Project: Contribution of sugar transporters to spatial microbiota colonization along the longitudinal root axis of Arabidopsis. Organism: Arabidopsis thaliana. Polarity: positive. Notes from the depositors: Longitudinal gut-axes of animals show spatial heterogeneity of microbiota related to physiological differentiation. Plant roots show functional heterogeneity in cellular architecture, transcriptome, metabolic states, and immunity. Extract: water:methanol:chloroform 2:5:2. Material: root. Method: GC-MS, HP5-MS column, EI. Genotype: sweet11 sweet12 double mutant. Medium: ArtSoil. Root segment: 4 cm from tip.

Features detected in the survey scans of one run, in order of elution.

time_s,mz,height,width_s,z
1267,154.1,1.6e3,2,-
1267,68.0,1.4e3,2,-
1267,110.0,1.4e3,2,-
1267,201.1,1.1e4,2,1
1267,341.2,8.8e3,2,1
1267,117.0,6.7e3,2,-
1267,111.1,6.6e3,2,-
1267,357.3,6.5e3,2,1
1267,97.1,6.1e3,2,-
1267,247.1,5.7e3,2,1
1267,83.1,5.7e3,2,-
1267,85.1,5.3e3,2,-
1267,98.1,4.3e3,2,-
1267,95.1,4.2e3,2,-
1267,159.0,3.7e3,2,-
1267,139.1,3.5e3,2,-
1267,143.0,3.5e3,2,-
1267,91.0,3.4e3,2,-
1267,132.0,3.3e3,2,-
1267,246.1,3.0e3,2,-
1267,82.1,2.9e3,2,-
1267,156.0,2.8e3,2,-
1267,157.0,2.7e3,2,-
1267,229.1,2.7e3,1,-
1267,123.1,2.4e3,2,-
1267,325.2,2.4e3,2,-
1267,497.4,1.8e3,2,-
1267,173.0,1.7e3,2,-
1267,125.0,1.7e3,2,-
1267,288.1,1.7e3,2,1
1267,266.1,1.5e3,2,-
1267,198.0,1.4e3,2,-
1267,138.0,1.4e3,2,-
1267,145.0,4.8e3,2,-
1267,70.1,4.3e3,2,-
1267,228.0,1.9e3,2,-
1267,395.3,1.6e3,2,1
1267,340.2,1.6e3,2,-
1267,141.0,1.4e3,2,-
1267,356.1,1.4e3,2,-
